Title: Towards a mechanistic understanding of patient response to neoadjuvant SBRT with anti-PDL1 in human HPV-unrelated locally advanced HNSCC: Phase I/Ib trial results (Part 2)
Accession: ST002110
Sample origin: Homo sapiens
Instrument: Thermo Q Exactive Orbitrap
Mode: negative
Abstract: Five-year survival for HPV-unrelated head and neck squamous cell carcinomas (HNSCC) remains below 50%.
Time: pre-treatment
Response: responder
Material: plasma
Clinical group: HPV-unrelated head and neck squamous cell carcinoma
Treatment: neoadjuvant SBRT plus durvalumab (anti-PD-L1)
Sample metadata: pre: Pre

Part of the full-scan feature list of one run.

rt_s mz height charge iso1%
226 114.933 3.3e5 - -
226 802.561 3.1e5 1 52
226 187.097 3.1e5 - -
226 761.582 3.1e5 1 46
226 255.233 2.6e5 1 18
226 115.919 2.6e5 - -
226 840.577 2.3e5 1 54
226 844.608 2.2e5 1 50
226 173.081 1.9e5 - -
226 842.591 1.8e5 1 54
227 312.823 9.5e6 1 2
227 126.904 7.4e6 - -
227 194.905 1.8e6 - -
227 158.938 1.6e6 - -
227 89.023 1.3e6 - -
227 124.050 4.9e5 1 6
227 118.924 2.9e5 - -
227 82.040 2.9e5 - -
227 298.807 2.6e5 - -
227 195.905 2.3e5 - -
227 72.992 1.9e5 - -
227 163.061 1.9e5 - -
227 159.938 1.8e5 - -
227 134.893 1.3e6 - -
227 196.901 7.2e5 - -
227 132.055 6.2e5 1 8
227 120.055 4.5e5 - -
227 136.890 4.0e5 - -
227 121.051 3.1e5 - -
227 133.051 3.0e5 - -
227 147.067 2.6e5 - -
227 157.051 2.0e5 - -
227 107.035 5.0e5 - -
227 171.067 2.0e5 - -
227 242.176 1.8e5 1 15
228 122.968 4.9e5 - -
228 155.001 6.1e5 - -
228 172.957 2.5e5 - -
229 96.959 8.3e5 - -
229 96.975 3.7e5 - -
229 285.989 1.9e5 1 8
230 239.077 4.0e5 - -
230 98.970 3.6e5 - -
230 88.987 2.9e5 - -
231 198.896 3.9e5 - -
232 94.979 1.8e6 1 1
232 103.002 3.8e5 - -
232 159.893 3.4e5 - -
232 156.894 3.2e5 - -
232 158.892 2.0e5 - -
236 134.893 6.6e6 - -
236 136.890 2.2e6 - -
236 191.019 2.1e6 1 7
236 65.013 1.5e6 1 5
236 135.893 7.4e5 - -
236 162.892 5.1e5 - -
236 160.892 3.7e5 - -
236 137.891 2.4e5 1 5
236 348.001 2.3e5 1 6
236 161.893 2.0e5 - -
236 158.892 1.9e5 - -
236 96.968 1.0e6 - -
236 92.024 7.8e5 - -
236 132.899 3.2e5 - -
236 216.853 3.0e5 - -
236 164.894 2.1e5 - -
237 194.905 1.1e6 - -
239 195.905 1.9e5 - -
242 82.028 8.4e5 1 4
244 123.055 2.4e5 - -
244 105.044 2.3e5 - -
244 130.040 2.2e5 1 8
244 110.035 2.0e5 1 5
244 91.029 1.2e6 1 5
244 141.016 7.4e5 1 4
246 112.984 1.0e6 1 2
246 127.000 8.8e5 1 3
246 84.989 2.8e5 - -
247 162.967 1.8e5 - -
249 136.050 2.3e5 - -
250 140.985 1.9e5 - -
251 109.039 7.7e5 1 5
